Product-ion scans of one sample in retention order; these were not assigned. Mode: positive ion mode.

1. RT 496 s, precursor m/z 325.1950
325.1956 100
256.2634 14
264.2265 6
285.2431 6
270.2854 6
181.1192 6
286.2883 6
323.0876 5
163.1315 4
229.1982 4
137.0972 4
177.1622 4
283.2420 3
317.8163 3
266.2597 3
323.2454 2
256.1032 2

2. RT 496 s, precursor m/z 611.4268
317.2106 100
611.4305 78
307.2656 33
265.1882 33
295.2213 32
317.1825 30
297.2430 30
320.1762 29
221.1833 27
609.4377 26
451.3294 26
475.3496 24
193.1290 23
173.1283 23
211.1691 23
608.4242 23
167.0224 23
187.1293 22
271.2027 22
352.2770 21
184.1253 21
295.2575 21
339.2874 20
171.1039 20
609.5085 20
204.1046 20
218.1199 20
306.2583 20

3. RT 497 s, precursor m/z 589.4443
277.2101 100
589.4401 68
295.2264 40
189.1139 22
290.1908 21
278.2169 18
262.2130 18
572.4716 17
235.1658 15
290.2125 15
279.2292 15
249.2234 14
179.1390 14
309.2237 12
307.1921 12
336.2134 12
236.2036 11
587.4512 11
335.2232 10
277.1613 10
200.0993 10
298.1905 10
221.1496 10
587.3800 10
306.2681 9
135.1174 9
251.2329 9
236.1524 9

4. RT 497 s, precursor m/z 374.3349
105.0671 100
333.2649 87
276.1895 85
159.1197 77
92.0545 68
149.1306 66
289.1994 62
355.3100 55
366.7307 49

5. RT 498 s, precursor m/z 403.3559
403.3516 100
163.0778 73
386.3567 47
159.1228 40
175.1152 38
401.2957 38
401.3281 36
401.3528 36
319.2595 34
137.0608 34
355.3429 31
109.1073 30
137.0432 29
385.3307 29
191.1425 27
205.1611 27
383.3278 27
135.0755 26
141.1547 25
97.0982 24
181.1202 23
176.1154 22
303.2707 22
237.1610 20
193.1213 20
213.1438 19
151.0665 19
319.1355 19

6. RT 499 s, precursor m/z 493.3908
490.3793 100
491.3640 90
95.0797 85
224.1983 80
109.0966 70
242.2093 60
135.1038 53
196.1652 50
211.1595 45
474.3709 44
215.1651 43
163.0723 42
260.2180 40
384.2962 40
478.4167 39
265.2592 38
177.1307 35
475.3759 35
139.1098 35
173.1053 34
93.0632 33
175.1399 32
280.3031 32
475.3385 31
179.1308 30
235.1015 30
238.1512 30
143.1147 29

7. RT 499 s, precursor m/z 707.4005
707.3972 100
233.1703 15
117.0866 13
175.1342 12
115.0754 11
352.3471 9
704.5388 9
365.1402 9
166.1248 8
291.2241 7
101.0993 6
704.4944 6
651.3315 6
366.1372 6
349.1181 5
425.3071 5
578.2700 5
505.2706 5
157.1125 5
349.2725 5
539.2111 5
249.1492 5
176.1325 4
705.4318 4
394.1271 4
108.0840 4
320.2190 4
121.1001 4

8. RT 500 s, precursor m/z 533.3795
252.1625 100
251.1156 89
531.3631 87
517.3641 80
149.1304 76
192.1725 66
379.2316 59
261.2299 52
237.1504 51
531.4434 51
196.1057 50
530.4067 50
295.1758 49
188.0677 48
528.3567 48
259.2389 46
397.1673 45
198.1471 44
249.1375 44
337.2233 44
364.3424 44
180.0915 43
530.4438 43
195.0849 42
224.1917 41
277.2366 41
254.2395 41
225.1067 40

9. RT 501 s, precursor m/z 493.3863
213.1511 100
491.3826 93
242.2115 69
211.1277 56
279.2272 49
475.3789 48
240.2266 44
159.1073 43
490.3729 41
177.1259 40
124.1259 39
109.0934 38
245.1823 38
91.0539 37
478.3864 37
155.0831 36
155.0999 36
260.2195 36
215.1299 36
261.1280 34
474.3635 34
195.1293 33
181.1347 32
224.1301 31
198.1378 30
190.1150 30
291.1511 30
199.1130 29

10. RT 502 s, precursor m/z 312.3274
199.1356 100
211.1682 73
85.0291 67
243.2052 63
256.2492 60
282.2731 57
294.2269 55
293.2135 51
179.1383 44
191.1810 43
310.2928 43
293.2670 32
295.2365 31
279.0579 14

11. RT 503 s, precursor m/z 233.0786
233.0770 100
233.0293 14
232.8857 2
233.2476 2

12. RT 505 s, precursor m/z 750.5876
732.5754 100
236.1488 64
733.5831 39
750.5984 21
472.3690 17
496.3598 16
734.5863 14
473.3649 13
478.3579 11
454.3631 10
733.4896 8
237.1522 6
734.5211 5
474.3608 5
732.4288 5
311.2612 4
159.1360 4
220.2168 4
497.3617 4
735.5779 4
175.1355 4
496.3149 4
748.5057 4
189.1125 4
347.2713 4
455.3398 3
166.1282 3
747.5454 3

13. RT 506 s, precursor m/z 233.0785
233.0750 100
233.0264 13
233.3390 2
233.4500 2
232.4500 2

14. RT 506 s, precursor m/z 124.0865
124.0870 100
123.0829 10

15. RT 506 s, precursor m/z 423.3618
180.9918 100
407.3513 67
152.9967 65
327.2723 47
421.3840 46
199.0070 45
421.3289 44
177.1621 42
337.1208 40
340.2517 39
237.0597 37
175.1315 36
191.1806 36
163.1091 34
293.1217 34
407.2924 34
104.9461 34
327.3521 33
161.1344 33
239.0440 33
294.1149 32
185.1328 31
159.1059 29
255.2161 29
298.2209 29
142.1240 29
405.2602 29
323.2430 28

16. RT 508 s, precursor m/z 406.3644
406.3622 100
164.0789 20
124.1194 19
95.0877 18
269.1912 15
284.2376 14
163.0586 11
214.0745 11
243.1757 10
360.2990 9
321.2220 8
195.1714 8
271.2364 7
390.3019 7
312.1674 6

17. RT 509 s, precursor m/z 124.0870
124.0850 100
124.3141 10
123.7695 9
124.0601 5

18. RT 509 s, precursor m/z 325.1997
325.1974 100
269.1368 11
323.3144 10
266.2041 9
166.1206 7
308.1982 6
168.1328 6
207.1676 5
251.2039 5
181.8600 2

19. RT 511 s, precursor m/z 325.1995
141.1225 100
283.2692 72
124.1115 68
308.1731 59
185.1319 47
323.1902 35

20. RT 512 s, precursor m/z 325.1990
325.2001 100
291.1905 10
323.3184 10
156.9760 6
265.2066 5

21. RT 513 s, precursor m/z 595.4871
295.2259 100
279.2209 70
277.2180 66
179.1368 47
297.2613 46
177.1104 45
521.4396 45
265.2518 44
161.1338 42
251.1743 41
213.1555 40
199.1414 38
195.1392 37
373.2654 35
310.3050 34
459.3620 34
107.0773 34
310.2580 34
319.2232 34
579.5016 34
91.0548 34
189.1030 33
311.2279 32
298.2620 31
299.1940 31
109.1027 31
196.1304 31
309.2427 31

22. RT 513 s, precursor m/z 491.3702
491.3651 100
489.3545 89
213.1495 34
139.0362 22
263.2292 19
489.3951 19
210.1518 18
149.0978 17
105.0673 16
265.2468 15
195.1046 14
231.1605 13
447.3963 13
227.1567 13
269.0504 12
209.1578 12
371.2783 12
237.1877 11
231.1301 11
429.3359 10
403.2715 10
476.3861 10
203.1508 10
395.2739 10
455.9402 10
473.3174 10
321.2029 9
321.2773 9

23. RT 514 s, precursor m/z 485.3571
485.3570 100
483.3400 11
181.1580 6
384.2938 5
93.0641 4
324.3033 3
166.0760 3
94.0745 3
325.3004 3
429.2875 3
99.0335 3
227.1840 3
466.3639 3
423.2831 2
483.3932 2
311.2551 2
237.1019 2
312.2984 2
465.3700 2
466.4209 2
210.1743 2
426.3670 2
323.2993 2
339.2916 2
201.1513 2
283.2727 2
312.2700 2
482.3702 2

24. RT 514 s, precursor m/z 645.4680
645.4724 100
643.4287 25
629.4783 22
339.2764 16
93.0724 14
95.0471 14
333.2040 14
351.2538 13
213.1114 13
642.4896 13
111.0836 11
152.1545 11
364.2456 11
191.1687 10
337.2153 10
367.2113 10
643.5124 10
335.2197 9
163.1031 9
100.0787 9
166.0914 9
267.2329 9
589.4896 9
613.4830 9
156.1134 8
357.1889 8
503.2916 8
391.2463 8

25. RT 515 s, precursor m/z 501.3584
501.3561 100
375.2872 34
299.2514 12
485.4129 11
196.1239 9
187.0418 8
199.1314 7
139.1412 7
97.0905 7
185.1518 7
245.1336 7
463.4362 7
181.1528 6
231.1655 6
499.3311 6
197.1392 6
216.7898 6
220.1329 6
243.2039 6
281.2555 6
161.1292 6
487.3374 6
151.1510 5
263.2275 5
465.4363 5
109.1068 5
295.2318 5
331.2289 5

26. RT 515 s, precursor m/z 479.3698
127.0746 100
95.0820 86
191.1545 83
241.1857 80
289.2765 73
307.3002 72
307.2648 69
334.3081 69
461.3762 69
477.3491 59
353.3069 58
459.4731 58
121.1029 57
199.1287 57
244.1853 56
477.2346 56
165.1252 55
265.2389 54
178.1555 53
163.0802 51
129.0575 50
167.1200 50
297.2342 50
113.1313 50
111.0431 48
239.1996 48
247.1928 47
130.0594 46

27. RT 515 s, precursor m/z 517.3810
517.3868 100
515.3719 18
100.0533 4
237.1957 4
515.2718 3
157.1198 3
515.4442 3
255.1930 3
319.2091 3
263.1685 3
193.1108 2
223.1992 2
261.2192 2
208.1785 2
236.2047 2
400.3607 2
389.2946 2
489.3110 2
322.2365 2
250.0220 2
437.3500 2
247.1249 2
388.3629 2
191.1462 2
323.2214 2
461.2589 2
465.3664 2
234.1828 1

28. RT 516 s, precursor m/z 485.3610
483.3213 100
482.3515 40
177.1489 33
483.3676 33
95.0915 32
159.1238 31
404.3012 27
323.2698 24
483.4419 23
482.3965 21
292.2267 20
320.2477 18
216.1518 18
325.3055 18
437.3721 18
465.3654 18
263.0388 17
323.1259 17
209.1164 17
354.3006 16
143.0919 16
158.1241 15
210.1639 15
483.2368 15
425.3319 13
207.1125 12
210.1352 12
448.3135 12

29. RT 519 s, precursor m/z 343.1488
163.0751 100
105.0347 20
135.1149 13
323.2885 12
201.1288 11
325.2030 11
182.1575 10
173.1321 9
341.2617 8
341.2859 8
341.1885 6
165.1558 3

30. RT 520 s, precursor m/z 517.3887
517.3881 100
515.3636 19
303.2758 9
93.0726 9
91.0581 8
163.0666 8
96.0892 8
389.2447 8
297.2558 7
503.4217 7
232.1596 7
323.2907 6
321.2473 6
502.4267 6
240.1833 6
279.2351 6
438.3701 6
261.1468 5
207.1771 5
461.3506 5
239.1668 5
165.1228 5
379.2646 5
503.3762 5
347.2855 4
383.3420 4
429.3584 4
403.3069 4

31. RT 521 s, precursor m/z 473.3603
471.3054 100
471.2399 50
229.1170 26
275.1978 24
189.1168 23
163.1500 20
216.1655 20
261.2022 18
305.1330 16
218.0869 15
463.2629 15
95.0847 15
317.2353 15
192.1734 15
190.1191 14
199.1375 13
416.3731 12
193.0691 10
351.7246 9
231.9736 6
279.2307 5

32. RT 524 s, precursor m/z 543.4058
323.2965 100
199.1252 83
540.3855 62
253.1784 58
285.2473 58
244.1263 57
257.1215 56
80.9881 53
270.1971 52
260.2063 51
226.2626 47
271.1501 47
284.2724 47
251.1789 46
243.1996 44
269.1677 42
523.2460 42
301.2094 41
291.1512 40
541.3563 40
97.0585 37
353.3500 37
540.4218 37
226.1799 36
189.1607 34
280.2025 34
524.4313 34
541.3069 32

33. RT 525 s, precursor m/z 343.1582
163.0773 100
105.0342 13
341.2551 12
253.1612 9
341.3516 8
125.1043 7
164.0873 7
189.1192 7
163.1146 6
341.3155 5
162.8372 4

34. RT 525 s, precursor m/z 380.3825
380.3855 100
378.3347 12
245.1922 9
123.1066 9
111.1065 9
296.2733 9
226.2088 8
91.1056 8
168.0359 8
361.2895 7
365.2156 7
219.1938 7
167.1046 7
199.1553 6
198.1851 6
345.2878 6
265.9397 6
222.0488 5
335.3404 5
88.1072 4
108.0158 3

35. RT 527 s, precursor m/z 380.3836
249.0806 100
185.1305 94
324.2970 92
143.1038 74
268.2599 71
178.2317 67
340.3296 67
378.3303 64
362.3188 50
177.1666 41
110.1029 39
167.1395 39
240.2370 39

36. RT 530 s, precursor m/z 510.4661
210.1810 100
228.1973 34
492.4386 33
508.4464 18
229.2093 15
493.4410 14
246.2028 13
490.4205 12
234.1821 12
154.9867 12
494.4460 12
211.1344 11
282.2879 10
508.2574 10
477.4470 10
163.1269 10
95.0858 9
241.1418 9
247.2471 9
211.1796 9
493.4019 9
508.3746 9
105.0664 8
243.1814 8
491.4154 8
226.1774 7
193.1157 7
472.4543 7

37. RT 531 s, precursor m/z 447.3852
447.3909 100
445.2296 19
445.1606 19
445.3520 15
163.0672 14
202.0894 14
121.0632 9
427.3570 9
181.0706 8
389.1507 8
237.1499 8
139.0758 7
377.2833 7
127.0764 7
185.1115 7
355.3956 7
97.1005 6
160.1240 6
233.2166 6
254.2138 6
445.2620 6
195.1751 6
391.2642 6
151.0504 6
191.1376 5
249.1469 5
405.2616 5
181.0459 5

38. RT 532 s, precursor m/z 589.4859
589.4774 100
261.2184 16
571.4579 13
311.2389 13
135.1171 10
173.1253 9
221.2323 9
311.2594 8
249.1404 8
501.3832 8
210.1530 8
277.2192 7
308.2044 7
323.2988 7
587.4843 7
587.3875 6
312.2618 6
429.3303 6
307.1222 6
516.4269 6
199.1051 6
111.1103 6
243.2078 6
587.4292 6
189.1201 6
247.2109 6
295.2627 6
163.1521 6

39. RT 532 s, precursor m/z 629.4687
629.4679 100
627.4941 17
335.2634 12
613.4499 12
277.2148 12
612.6216 11
151.1442 11
319.2264 11
227.1272 10
229.1357 10
613.5046 9
613.3784 9
221.1444 8
339.2879 8
97.0645 8
337.2828 8
493.4042 8
295.1929 8
236.1417 7
627.4385 7
125.0910 7
301.1972 7
133.0971 7
227.1583 7
331.2676 7
179.1381 7
216.1368 7
240.2459 7

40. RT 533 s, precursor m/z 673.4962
673.4969 100
335.2135 12
671.4838 10
583.3869 5
583.4091 5
339.2836 4
159.1177 3
336.1855 3
175.1297 3
267.1144 3
213.1495 2
617.4120 2
671.2897 2
220.2008 2
319.2217 2
391.2409 2
535.4301 2
587.4330 2
165.1136 2
323.2956 2
395.3275 2
362.1554 2
582.3595 2
357.2442 2
407.0405 2
641.3688 2
250.1804 2
394.2995 2

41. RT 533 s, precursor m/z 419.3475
419.3458 100
177.1188 9
277.2032 8
187.1525 7
201.1270 7
417.3823 7
241.1775 6
259.1983 6
417.3329 6
402.3793 6
401.2462 4
194.9778 3
417.0409 2

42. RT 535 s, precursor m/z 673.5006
673.4995 100
335.2110 6
671.4711 5
671.4946 4
392.2390 4
391.2388 3
394.3337 3
264.2245 3
318.2354 3
184.0630 3
335.1795 2
545.3837 2
225.1417 2
171.1151 2
138.1362 2
257.1961 2
361.2041 2
259.1370 2
391.1627 2
335.1381 2
659.5381 2
121.0667 2
376.2828 2
610.4905 2
235.1837 2
149.0607 2
305.2197 2
361.2296 2

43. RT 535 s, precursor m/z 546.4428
546.4431 100
261.1494 23
277.2222 19
161.1333 18
431.3598 18
121.1036 17
429.3721 14
195.1389 14
242.2055 13
337.1070 13
544.4468 13
544.3950 12
179.1393 12
264.1718 12
543.3974 12
261.1754 11
295.2066 11
149.1356 10
544.3484 10
321.2759 10
265.2147 10
323.2657 9
236.1627 9
285.1736 9
431.3148 8
294.2342 8
177.1324 8
215.1545 8

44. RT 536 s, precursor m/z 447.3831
445.2314 100
445.3506 65
163.0761 49
279.1967 46
428.3695 44
109.1079 43
139.0741 43
179.0705 41
225.0701 41
135.0780 38
253.1079 38
150.0923 35
429.3705 35
313.2362 34
315.1020 34
223.1301 33
427.3593 32
92.9539 32
210.1327 32
445.3839 32
231.1445 31
347.3316 31
349.2631 31
215.1413 29
99.0812 27
199.9958 27
184.1527 26
387.3588 26

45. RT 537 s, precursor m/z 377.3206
183.1170 100
109.1004 64
263.2014 59
252.1867 58
251.1817 56
145.0667 53
196.1058 50
174.1234 48
252.1449 45
266.1919 45
123.1232 44
126.1339 43
297.2466 42
253.1967 41
83.0892 40
155.0906 40
308.2607 38
319.2768 37
212.1531 36
107.0850 35
293.2260 34
147.1143 33
185.1299 33
169.0983 30
283.2443 30
235.1469 29
91.0533 26
341.2863 25

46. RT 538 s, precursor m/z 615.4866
339.2893 100
335.2281 96
321.2819 90
323.3014 70
319.2602 63
337.2577 57
300.2756 53
333.2107 45
191.1779 44
597.4547 41
613.5253 38
164.1045 37
336.2587 36
597.3813 36
109.1028 34
304.2317 34
169.1058 34
525.4424 33
199.0875 32
485.3802 31
613.4337 30
149.1022 28
242.1973 28
309.2486 28
261.2357 27
583.3817 27
123.0816 27
347.2153 27

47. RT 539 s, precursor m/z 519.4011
519.3940 100
241.1780 27
517.3642 24
482.3754 13
269.2271 13
266.2733 12
107.0475 11
241.1388 10
258.2239 10
237.1357 10
240.2004 9
184.1756 9
223.1746 9
517.4019 9
139.1112 9
502.4159 9
283.2553 8
236.1994 8
240.1673 8
463.3282 8
195.1292 8
189.1031 7
295.2325 7
235.1272 7
127.0701 7
199.0548 7
229.1377 6
505.4459 6

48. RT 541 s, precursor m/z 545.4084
545.4166 100
177.1308 3
543.5148 3
543.4037 3
543.3551 3
525.4554 3
501.4344 3
195.1370 2
337.0810 2
446.4192 2
431.3585 2
273.2335 2
429.3680 2
117.0975 2
238.2546 2
302.1828 2
338.0331 2
173.1195 2
292.2262 2
236.1839 2
355.0533 2
265.2153 2
541.7111 2
227.1777 2
543.2868 2
213.1469 2
264.2097 1
278.8743 1

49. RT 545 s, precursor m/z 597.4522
317.2042 100
297.2453 82
295.1910 82
293.1796 70
217.2005 56
318.2314 52
411.3664 49
577.5260 49
337.2035 48
195.1059 44
317.1637 44
368.1604 44
578.3484 42
169.0945 42
578.4885 39
194.1259 39
300.1103 39
301.1890 37
155.1053 37
254.1900 37
495.4096 37
594.4856 37
384.3228 36
161.1394 35
261.0790 35
237.1978 35
273.1679 35
181.0818 33

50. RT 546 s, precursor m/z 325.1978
325.2002 100
309.2011 13
137.0063 9
151.1525 8
323.3032 7
269.1306 6

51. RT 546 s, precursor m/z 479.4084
179.1422 100
215.1653 78
197.1545 47
95.0846 41
283.2524 35
266.2523 34
461.4070 27
135.1203 24
161.1405 24
109.0640 22
109.1075 21
252.2690 20
111.0803 20
198.1572 19
197.1187 18
209.1894 18
311.2831 18
201.0141 18
167.0699 18
179.0903 17
136.1199 17
245.1703 16
119.0806 16
123.1139 16
225.2212 16
462.3727 16
137.0920 15
216.1562 15

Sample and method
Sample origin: Homo sapiens
Mass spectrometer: maXis
Run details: method: reverse phase C18, positive ESI, maXis II; extract: 80% methanol; clinical group: deceased; treatment: decomposition of donor body outdoors; material: skin swab
Title: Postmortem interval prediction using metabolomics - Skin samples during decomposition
